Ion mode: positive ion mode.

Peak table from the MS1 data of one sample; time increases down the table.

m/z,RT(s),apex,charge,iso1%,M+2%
100.017,493,4.1e0,-,-,-
115.967,493,2.1e1,-,-,-
139.988,493,1.8e1,-,-,-
131.967,493,5.1e0,-,-,-
127.969,494,4.1e0,-,-,-
101.009,494,3.1e0,-,-,-
114.964,496,9.1e0,-,-,-
117.936,496,7.1e0,-,-,-
145.959,496,1.1e1,-,-,-
169.979,497,2.6e1,-,-,-
176.975,497,7.1e0,-,-,-
100.014,497,7.0e0,-,-,-
228.198,498,2.9e1,-,-,-
143.957,498,1.6e1,-,-,-
113.019,498,1.0e1,-,-,-
112.516,498,8.1e0,-,-,-
149.954,499,6.2e0,-,-,-
102.036,499,6.1e0,-,-,-
243.881,499,4.1e0,-,-,-
140.963,499,7.1e0,-,-,-
175.159,499,6.5e0,-,-,-
147.967,500,7.1e0,-,-,-
144.983,501,5.1e0,-,-,-
111.986,501,2.7e1,-,-,-
115.964,501,1.7e1,-,-,-
114.973,501,1.5e1,-,-,-
239.884,501,5.1e0,-,-,-
158.001,502,1.8e1,-,-,-
102.019,502,1.1e1,-,-,-
127.965,503,6.1e0,-,-,-
101.073,503,5.9e0,-,-,-
101.506,503,4.1e0,-,-,-
228.197,503,2.2e1,-,-,-
143.960,503,9.1e0,-,-,-
140.997,503,8.1e0,-,-,-
156.967,504,1.5e1,-,-,-
159.969,505,1.9e1,-,-,-
117.943,505,1.4e1,-,-,-
112.522,505,1.3e1,-,-,-
366.161,505,8.1e0,-,-,-
208.948,505,7.1e0,-,-,-
140.963,505,7.1e0,-,-,-
143.038,505,7.1e0,-,-,-
142.961,505,6.1e0,-,-,-
153.990,505,4.1e0,-,-,-
110.020,506,2.7e1,-,-,-
114.971,507,1.4e1,-,-,-
100.012,507,6.0e0,-,-,-
498.315,507,4.1e0,-,-,-
100.509,507,2.4e1,-,-,-
112.962,507,1.5e1,-,-,-
176.973,508,8.1e0,-,-,-
139.988,509,2.6e1,-,-,-
265.107,509,1.6e1,-,-,-
125.971,509,5.1e0,-,-,-
113.064,509,1.1e1,-,-,-
101.508,509,6.1e0,-,-,-
171.148,509,5.1e0,-,-,-
497.305,510,1.1e1,-,-,-
182.976,510,2.0e1,-,-,-
110.524,511,6.1e0,-,-,-
149.943,512,5.1e0,-,-,-
427.114,512,4.1e0,-,-,-
547.300,512,5.1e0,-,-,-
159.966,513,2.0e1,-,-,-
113.022,513,8.4e0,-,-,-
432.243,513,3.0e0,-,-,-
139.986,514,2.0e1,-,-,-
141.958,515,4.5e1,-,-,-
100.509,515,2.4e1,-,-,-
497.317,515,1.0e1,-,-,-
127.967,515,6.1e0,-,-,-
142.989,515,7.1e0,-,-,-
115.966,516,2.3e1,-,-,-
114.970,517,1.2e1,-,-,-
145.927,517,1.5e1,-,-,-
112.521,517,8.1e0,-,-,-
140.996,518,1.0e1,-,-,-
131.930,518,3.0e0,-,-,-
241.889,518,2.4e1,-,-,-
265.110,518,1.5e1,-,-,-
102.030,519,8.1e0,-,-,-
141.962,519,4.5e1,-,-,-
113.013,519,1.1e1,-,-,-
100.014,519,8.1e0,-,-,-
139.991,520,2.2e1,-,-,-
102.506,521,4.1e0,-,-,-
156.965,521,1.7e1,-,-,-
114.015,521,4.1e0,-,-,-
169.982,522,2.2e1,-,-,-
111.523,522,1.9e1,-,-,-
142.963,522,1.0e1,-,-,-
149.953,522,8.2e0,-,-,-
159.967,523,1.5e1,-,-,-
140.960,524,9.2e0,-,-,-
158.008,524,2.0e1,-,-,-
137.971,524,6.1e0,-,-,-
110.518,524,4.2e0,-,-,-
125.959,524,4.0e0,-,-,-
112.958,525,1.4e1,-,-,-
114.973,525,1.1e1,-,-,-
100.511,526,3.0e1,-,-,-
127.969,526,5.1e0,-,-,-
126.960,526,5.1e0,-,-,-
158.003,527,1.9e1,-,-,-
142.960,527,6.1e0,-,-,-
112.953,527,1.2e1,-,-,-
187.952,527,5.5e0,-,-,-
100.508,528,2.4e1,-,-,-
111.520,528,2.0e1,-,-,-
144.984,528,8.1e0,-,-,-
100.010,528,7.1e0,-,-,-
143.960,529,1.3e1,-,-,-
257.191,529,1.2e1,-,-,-
145.930,529,9.4e0,-,-,-
275.202,530,4.7e1,-,-,-
156.966,530,1.4e1,-,-,-
113.018,530,1.1e1,-,-,-
114.968,530,8.0e0,-,-,-
112.517,530,8.1e0,-,-,-
184.983,531,2.0e1,-,-,-
303.877,532,1.4e1,-,-,-
101.509,532,7.1e0,-,-,-
100.014,532,8.1e0,-,-,-
185.990,532,5.1e0,-,-,-
154.989,533,2.0e1,-,-,-
115.964,533,1.9e1,-,-,-
139.992,533,2.3e1,-,-,-
141.959,534,4.6e1,-,-,-
112.973,535,1.3e1,-,-,-
101.515,535,4.1e0,-,-,-
182.984,535,1.8e1,-,-,-
113.012,535,8.1e0,-,-,-
101.009,535,4.1e0,-,-,-
257.181,536,5.3e0,-,-,-
171.993,537,1.6e1,-,-,-
114.973,537,1.3e1,-,-,-
187.965,537,6.1e0,-,-,-
275.208,538,2.5e1,-,-,-
145.929,538,1.4e1,-,-,-
112.516,538,9.1e0,-,-,-
286.889,539,4.1e0,-,-,-
112.961,539,1.2e1,-,-,-
184.983,540,1.6e1,-,-,-
101.074,540,7.1e0,-,-,-
182.988,540,1.4e1,-,-,-
364.145,540,5.1e0,-,-,-
155.982,540,5.1e0,-,-,-
241.885,541,1.7e1,-,-,-
110.016,541,2.6e1,-,-,-
115.966,541,2.0e1,-,-,-
149.026,541,1.0e1,-,-,-
826.235,541,1.0e1,-,-,-
119.055,541,7.1e0,-,-,-
141.963,542,4.5e1,-,-,-
129.049,542,7.1e0,-,-,-
223.977,542,4.1e0,-,-,-
790.377,542,4.3e1,-,-,-
281.109,542,2.7e1,-,-,-
405.206,542,2.7e1,-,-,-
425.141,542,2.2e1,-,-,-
303.890,542,1.1e1,-,-,-
102.011,542,7.1e0,-,-,-
129.056,542,7.1e0,-,-,-
117.959,542,6.1e0,-,-,-
143.961,543,1.8e1,-,-,-
491.104,543,7.3e0,-,-,-
111.985,543,2.6e1,-,-,-
366.040,543,2.0e1,-,-,-
159.967,543,1.5e1,-,-,-
101.071,543,1.0e1,-,-,-
386.207,543,4.1e0,-,-,-
101.964,543,3.0e0,-,-,-
208.960,544,7.1e0,-,-,-
114.969,544,1.2e1,-,-,-
106.075,544,8.4e0,-,-,-
169.982,545,2.2e1,-,-,-
110.021,545,2.9e1,-,-,-
281.101,545,2.6e1,-,-,-
154.993,545,1.7e1,-,-,-
434.235,545,9.1e0,-,-,-
176.983,545,6.1e0,-,-,-
248.016,546,8.1e0,-,-,-
139.982,546,1.4e1,-,-,-
122.069,546,7.1e0,-,-,-
140.964,547,8.3e0,-,-,-
263.092,547,6.1e0,-,-,-
100.510,547,2.4e1,-,-,-
112.520,547,1.1e1,-,-,-
273.015,547,4.1e0,-,-,-
303.890,548,7.1e0,-,-,-
102.037,548,5.1e0,-,-,-
111.522,548,1.8e1,-,-,-
474.248,549,4.7e1,-,-,-
419.231,549,3.3e1,-,-,-
487.092,549,1.4e1,-,-,-
126.965,549,5.1e0,-,-,-
111.982,549,2.5e1,-,-,-
140.996,549,1.2e1,-,-,-
110.524,549,8.1e0,-,-,-
187.966,549,6.1e0,-,-,-
115.967,550,2.1e1,-,-,-
112.961,550,1.6e1,-,-,-
281.097,550,1.3e1,-,-,-
370.181,550,8.2e0,-,-,-
100.011,550,7.1e0,-,-,-
141.962,550,4.7e1,-,-,-
121.069,550,3.6e1,-,-,-
267.123,552,3.2e1,-,-,-
154.990,552,2.1e1,-,-,-
486.103,552,2.1e1,-,-,-
467.236,552,1.7e1,-,-,-
102.095,552,5.1e0,-,-,-
114.971,553,1.4e1,-,-,-
158.005,553,1.9e1,-,-,-
156.968,553,1.4e1,-,-,-
113.014,553,1.1e1,-,-,-
102.129,553,7.1e0,-,-,-
475.262,554,2.2e1,-,-,-
796.313,554,5.1e0,-,-,-
474.252,555,4.6e1,-,-,-
466.228,555,3.7e1,-,-,-
121.065,555,3.6e1,-,-,-
321.046,555,5.1e0,-,-,-
267.130,556,2.8e1,-,-,-
169.982,556,2.2e1,-,-,-
488.264,556,1.7e1,-,-,-
130.009,556,7.1e0,-,-,-
201.007,556,5.1e0,-,-,-
149.947,556,6.1e0,-,-,-
171.992,557,1.8e1,-,-,-
364.128,557,4.1e0,-,-,-
143.966,558,1.8e1,-,-,-
117.960,558,1.0e1,-,-,-
100.011,558,7.1e0,-,-,-
114.974,559,9.1e0,-,-,-
101.073,559,7.9e0,-,-,-
142.957,560,6.1e0,-,-,-
137.988,561,4.9e0,-,-,-
115.968,561,2.3e1,-,-,-
236.928,561,6.1e0,-,-,-
129.956,561,5.1e0,-,-,-
169.975,562,1.4e1,-,-,-
112.518,562,7.1e0,-,-,-
167.986,562,5.1e0,-,-,-
113.017,563,1.5e1,-,-,-
112.524,563,1.1e1,-,-,-
102.020,563,7.8e0,-,-,-
243.883,563,6.1e0,-,-,-
139.987,564,2.4e1,-,-,-
112.964,564,1.6e1,-,-,-
102.024,564,1.2e1,-,-,-
145.926,564,1.0e1,-,-,-
117.958,565,1.1e1,-,-,-
109.527,565,4.1e0,-,-,-
182.185,565,4.1e0,-,-,-
111.983,566,2.3e1,-,-,-
148.973,566,5.1e0,-,-,-
111.520,566,2.1e1,-,-,-
165.986,566,1.3e1,-,-,-
125.966,566,7.1e0,-,-,-
293.209,566,5.1e0,-,-,-
114.009,566,4.1e0,-,-,-
100.507,567,2.7e1,-,-,-
171.992,567,1.8e1,-,-,-
143.041,567,5.1e0,-,-,-
154.995,567,2.6e1,-,-,-
184.991,567,1.8e1,-,-,-
139.993,568,3.2e1,-,-,-
117.938,568,5.1e0,-,-,-
241.886,568,2.2e1,-,-,-
112.961,568,1.3e1,-,-,-
131.966,568,6.2e0,-,-,-
128.956,569,4.5e1,-,-,-
111.523,569,1.8e1,-,-,-
100.013,569,1.1e1,-,-,-
258.891,570,1.3e1,-,-,-
196.001,570,4.1e0,-,-,-
159.969,571,1.5e1,-,-,-
117.934,571,5.1e0,-,-,-
112.956,571,9.1e0,-,-,-
169.980,572,1.5e1,-,-,-
140.998,572,1.2e1,-,-,-
139.023,572,5.9e0,-,-,-
115.968,572,2.1e1,-,-,-
139.991,573,2.7e1,-,-,-
145.932,573,1.2e1,-,-,-
130.013,573,1.1e1,-,-,-
110.517,573,5.1e0,-,-,-
111.984,573,2.2e1,-,-,-
102.129,573,5.1e0,-,-,-
333.192,573,4.1e0,-,-,-
100.510,574,3.0e1,-,-,-
153.989,575,8.1e0,-,-,-
155.970,575,5.1e0,-,-,-
130.008,576,9.4e0,-,-,-
149.016,577,5.1e0,-,-,-
137.965,577,6.1e0,-,-,-
114.074,577,5.1e0,-,-,-
100.959,578,4.1e0,-,-,-
111.982,579,1.9e1,-,-,-
111.525,579,1.3e1,-,-,-
112.965,579,1.2e1,-,-,-
143.957,579,1.8e1,-,-,-
169.978,579,1.7e1,-,-,-
110.020,580,3.6e1,-,-,-
172.000,580,1.4e1,-,-,-
102.120,581,5.1e0,-,-,-
111.521,581,2.4e1,-,-,-
184.980,581,2.1e1,-,-,-
154.996,581,2.0e1,-,-,-
275.879,581,7.5e0,-,-,-
112.518,582,1.2e1,-,-,-
114.020,582,5.7e0,-,-,-
114.975,583,9.1e0,-,-,-
115.965,583,1.8e1,-,-,-
112.087,583,6.1e0,-,-,-
139.988,584,2.6e1,-,-,-
165.991,584,1.1e1,-,-,-
101.505,584,5.1e0,-,-,-
102.012,584,8.1e0,-,-,-
194.122,584,4.1e0,-,-,-
100.014,585,7.1e0,-,-,-
204.973,587,8.9e0,-,-,-
241.885,588,2.0e1,-,-,-
171.997,588,1.2e1,-,-,-
183.084,589,2.0e1,-,-,-
113.019,589,1.5e1,-,-,-
139.983,589,2.0e1,-,-,-
140.992,590,8.9e0,-,-,-
139.993,590,2.4e1,-,-,-
101.067,590,7.1e0,-,-,-
142.958,591,4.1e0,-,-,-
111.518,591,2.0e1,-,-,-
156.975,592,2.1e1,-,-,-
102.026,592,9.1e0,-,-,-
140.958,592,7.1e0,-,-,-
155.968,592,3.0e0,-,-,-
113.017,593,1.1e1,-,-,-
144.990,593,9.1e0,-,-,-
126.962,593,4.1e0,-,-,-
275.869,593,4.1e0,-,-,-
110.523,594,6.1e0,-,-,-
140.996,594,1.4e1,-,-,-
153.981,594,1.0e1,-,-,-
184.983,595,2.9e1,-,-,-
100.013,595,1.0e1,-,-,-
111.122,595,1.0e1,-,-,-
130.012,595,9.3e0,-,-,-
100.509,596,3.2e1,-,-,-
111.521,596,2.3e1,-,-,-
165.987,596,1.1e1,-,-,-
114.974,597,1.1e1,-,-,-
101.964,597,3.0e0,-,-,-
171.993,597,1.5e1,-,-,-
447.263,598,8.1e0,-,-,-
139.985,598,3.1e1,-,-,-
110.019,599,3.5e1,-,-,-
169.974,599,1.4e1,-,-,-
145.958,599,7.8e0,-,-,-
415.210,599,1.5e1,-,-,-
115.965,600,1.7e1,-,-,-
111.985,600,1.9e1,-,-,-
243.885,600,1.1e1,-,-,-
140.958,600,7.1e0,-,-,-
304.900,600,5.1e0,-,-,-
183.083,601,1.7e1,-,-,-
227.041,601,4.1e0,-,-,-
167.983,601,7.1e0,-,-,-
101.010,601,6.1e0,-,-,-
141.965,602,4.6e1,-,-,-
143.963,602,1.8e1,-,-,-
113.014,602,1.0e1,-,-,-
130.006,603,6.1e0,-,-,-
155.973,603,5.1e0,-,-,-
124.958,603,6.1e0,-,-,-
102.010,603,4.1e0,-,-,-
115.970,604,2.4e1,-,-,-
138.988,604,5.1e0,-,-,-
112.960,604,1.7e1,-,-,-
115.965,605,1.9e1,-,-,-
143.950,605,1.2e1,-,-,-
111.121,606,1.6e1,-,-,-
112.519,606,1.3e1,-,-,-
183.970,606,4.1e0,-,-,-
295.221,607,4.1e0,-,-,-
139.991,607,2.9e1,-,-,-
158.004,608,1.5e1,-,-,-
145.932,608,1.3e1,-,-,-
204.975,608,3.0e0,-,-,-
191.181,608,2.1e1,-,-,-
297.245,608,1.2e1,-,-,-
146.982,609,4.1e0,-,-,-
347.299,609,1.3e1,-,-,-
360.315,610,2.4e1,-,-,-
143.957,610,1.4e1,-,-,-
569.222,610,7.1e0,-,-,-
135.119,610,2.0e1,-,-,-
571.224,610,9.1e0,-,-,-
256.921,610,6.1e0,-,-,-
